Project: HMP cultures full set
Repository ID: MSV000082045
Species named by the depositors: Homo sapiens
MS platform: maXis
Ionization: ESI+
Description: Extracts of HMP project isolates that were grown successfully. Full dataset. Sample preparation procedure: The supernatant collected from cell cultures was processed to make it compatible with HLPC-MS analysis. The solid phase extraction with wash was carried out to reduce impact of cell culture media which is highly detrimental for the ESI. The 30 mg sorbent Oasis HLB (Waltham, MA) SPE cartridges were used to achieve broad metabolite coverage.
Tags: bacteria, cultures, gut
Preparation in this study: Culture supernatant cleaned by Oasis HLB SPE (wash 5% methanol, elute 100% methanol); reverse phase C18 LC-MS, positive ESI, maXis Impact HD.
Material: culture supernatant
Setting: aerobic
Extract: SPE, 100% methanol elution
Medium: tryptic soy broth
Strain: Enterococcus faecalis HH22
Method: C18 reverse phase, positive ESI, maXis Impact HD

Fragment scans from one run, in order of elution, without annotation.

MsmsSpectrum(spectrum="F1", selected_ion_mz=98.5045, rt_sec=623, peaks=[
    (79.0069,14),
    (80.9838,9),
    (85.9991,17),
    (86.9952,100),
    (87.9940,8),
    (90.9422,17),
    (95.0023,16),
    (96.0013,80)
])

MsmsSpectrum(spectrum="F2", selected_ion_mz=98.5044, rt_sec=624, peaks=[
    (76.9924,10),
    (86.9969,100),
    (95.9693,12),
    (96.0016,50)
])

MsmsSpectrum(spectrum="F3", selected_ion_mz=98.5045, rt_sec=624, peaks=[
    (77.9906,7),
    (85.9997,6),
    (86.9954,100),
    (87.0927,8),
    (90.9404,21),
    (96.0018,37)
])

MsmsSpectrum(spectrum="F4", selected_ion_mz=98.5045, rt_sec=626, peaks=[
    (77.9905,8),
    (86.9961,100),
    (90.9248,6),
    (90.9375,12),
    (96.0012,54)
])

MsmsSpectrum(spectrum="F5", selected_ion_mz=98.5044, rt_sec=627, peaks=[
    (86.9976,100),
    (90.9389,15),
    (95.9766,12),
    (96.0018,72)
])

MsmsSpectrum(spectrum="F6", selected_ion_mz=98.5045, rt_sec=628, peaks=[
    (77.9890,9),
    (86.9961,84),
    (96.0019,100),
    (97.0012,7)
])

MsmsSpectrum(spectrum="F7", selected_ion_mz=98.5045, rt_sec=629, peaks=[
    (77.9961,16),
    (79.0065,11),
    (86.0002,12),
    (86.9949,100),
    (90.9295,6),
    (96.0035,81)
])

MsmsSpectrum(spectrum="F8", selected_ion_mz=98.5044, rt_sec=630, peaks=[
    (86.9945,100),
    (87.1085,5),
    (96.0018,100),
    (96.9990,8)
])

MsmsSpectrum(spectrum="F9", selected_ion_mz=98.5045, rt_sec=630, peaks=[
    (85.9969,11),
    (86.9968,100),
    (90.9351,6),
    (96.0014,68),
    (96.0955,7)
])

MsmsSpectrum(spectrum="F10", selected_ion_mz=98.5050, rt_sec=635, peaks=[
    (76.9946,13),
    (77.9895,8),
    (86.0009,29),
    (86.9955,100),
    (96.0029,92)
])

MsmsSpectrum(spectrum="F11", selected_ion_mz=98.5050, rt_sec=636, peaks=[
    (85.9994,13),
    (86.9966,100),
    (87.9963,25),
    (90.9416,17),
    (96.0005,34)
])

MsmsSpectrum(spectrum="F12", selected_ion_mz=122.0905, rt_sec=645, peaks=[
    (79.0463,13),
    (105.0629,100),
    (110.0287,6),
    (122.0891,31)
])

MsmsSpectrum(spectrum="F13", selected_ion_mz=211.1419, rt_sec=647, peaks=[
    (84.9543,2),
    (86.0869,11),
    (90.9399,3),
    (97.9877,3),
    (98.0538,4),
    (114.0810,4),
    (115.9972,4),
    (125.9787,4),
    (126.0752,2),
    (135.1148,2),
    (138.1282,8),
    (143.9922,3),
    (151.1071,2),
    (161.9990,3),
    (162.9858,4),
    (171.0203,3),
    (183.1483,5),
    (184.0011,2),
    (191.0459,3),
    (195.1102,4),
    (206.0364,2),
    (211.1426,100)
])

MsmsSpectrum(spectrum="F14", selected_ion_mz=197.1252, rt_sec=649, peaks=[
    (86.0563,4),
    (90.9419,4),
    (98.0498,4),
    (113.9668,5),
    (124.1091,8),
    (137.0680,4),
    (143.9263,4),
    (146.9586,3),
    (146.9728,3),
    (148.9485,2),
    (154.0682,9),
    (156.0604,3),
    (156.9628,3),
    (169.1311,12),
    (174.9778,10),
    (176.0596,7),
    (177.9636,4),
    (179.0801,4),
    (191.1060,4),
    (193.0009,3),
    (194.9554,4),
    (197.1268,100)
])

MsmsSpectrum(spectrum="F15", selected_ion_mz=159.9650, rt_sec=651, peaks=[
    (90.9429,9),
    (100.9370,14),
    (103.9315,10),
    (113.9565,17),
    (115.0199,18),
    (115.9702,8),
    (125.9584,9),
    (128.9439,25),
    (129.9491,14),
    (130.9594,22),
    (131.9702,10),
    (132.0715,9),
    (133.9469,8),
    (135.9375,34),
    (136.9533,15),
    (141.9511,34),
    (144.0005,8),
    (145.9343,27),
    (146.9566,28),
    (147.9625,14),
    (153.9541,28),
    (159.9645,100)
])

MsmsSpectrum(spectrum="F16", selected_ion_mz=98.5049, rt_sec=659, peaks=[
    (86.9968,100),
    (96.0008,38),
    (97.0049,17)
])

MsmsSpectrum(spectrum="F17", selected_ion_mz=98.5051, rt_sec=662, peaks=[
    (86.0027,16),
    (86.9959,66),
    (87.0368,15),
    (89.9987,10),
    (95.0028,24),
    (96.0024,100),
    (96.1176,14)
])

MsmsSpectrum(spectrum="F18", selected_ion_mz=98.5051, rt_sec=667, peaks=[
    (77.9907,9),
    (80.9684,7),
    (86.9963,100),
    (87.9947,11),
    (95.9995,44)
])

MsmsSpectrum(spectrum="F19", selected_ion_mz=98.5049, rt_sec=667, peaks=[
    (86.9948,72),
    (87.9949,13),
    (96.0019,100)
])

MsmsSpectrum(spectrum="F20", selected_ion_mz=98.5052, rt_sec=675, peaks=[
    (76.9919,10),
    (77.9916,9),
    (80.9748,9),
    (86.9958,35),
    (95.0046,13),
    (96.0029,100)
])

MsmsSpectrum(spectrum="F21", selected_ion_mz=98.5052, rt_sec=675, peaks=[
    (81.0632,7),
    (86.9953,100),
    (90.9355,5),
    (95.0161,14),
    (96.0030,67)
])

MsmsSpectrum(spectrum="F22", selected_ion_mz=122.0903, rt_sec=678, peaks=[
    (79.0450,7),
    (105.0628,100),
    (106.0641,11),
    (122.0903,19)
])

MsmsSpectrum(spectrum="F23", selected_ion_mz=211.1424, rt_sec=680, peaks=[
    (80.9363,4),
    (86.0883,14),
    (91.0472,3),
    (98.0522,7),
    (114.0820,3),
    (127.0791,2),
    (130.9951,2),
    (131.9219,2),
    (140.1195,2),
    (143.9917,2),
    (147.9323,2),
    (149.9387,2),
    (154.0693,8),
    (156.1515,2),
    (164.0777,2),
    (166.1290,3),
    (181.0406,3),
    (183.1477,8),
    (194.1167,4),
    (195.0961,2),
    (201.0041,3),
    (211.1406,100)
])

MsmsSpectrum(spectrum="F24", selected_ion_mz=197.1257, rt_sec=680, peaks=[
    (98.0510,13),
    (100.0658,10),
    (110.0924,7),
    (124.1056,4),
    (125.0658,5),
    (141.1286,5),
    (154.0704,9),
    (169.1288,13),
    (170.1341,17),
    (174.9751,6),
    (178.0969,8),
    (190.9845,4),
    (197.1254,100)
])

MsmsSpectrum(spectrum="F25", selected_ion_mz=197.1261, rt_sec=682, peaks=[
    (98.0544,11),
    (100.0678,9),
    (106.9846,3),
    (117.0500,5),
    (124.1072,3),
    (125.9585,3),
    (153.0626,6),
    (154.0662,9),
    (166.0970,2),
    (171.9296,2),
    (172.9752,3),
    (174.9742,3),
    (179.9541,4),
    (185.0688,6),
    (188.0208,3),
    (188.0459,3),
    (190.9879,4),
    (197.1252,100)
])

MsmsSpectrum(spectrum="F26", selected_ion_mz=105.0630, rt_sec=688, peaks=[
    (79.0453,30),
    (103.0488,19),
    (105.0626,100)
])

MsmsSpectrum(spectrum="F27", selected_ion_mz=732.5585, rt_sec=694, peaks=[
    (81.0631,7),
    (83.0725,5),
    (107.0804,6),
    (135.1131,5),
    (354.3250,5),
    (469.1113,4),
    (591.5430,100),
    (592.5432,37),
    (593.5510,11)
])

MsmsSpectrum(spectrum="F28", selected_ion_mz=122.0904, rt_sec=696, peaks=[
    (79.0450,8),
    (99.9406,4),
    (103.0488,10),
    (105.0623,100),
    (122.0918,21)
])

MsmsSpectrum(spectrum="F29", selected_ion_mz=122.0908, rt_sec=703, peaks=[
    (103.0408,5),
    (105.0632,100),
    (106.0673,13),
    (122.0902,22)
])

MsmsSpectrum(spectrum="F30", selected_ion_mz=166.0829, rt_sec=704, peaks=[
    (118.0561,10),
    (120.0737,100),
    (139.1204,8),
    (149.0575,7)
])
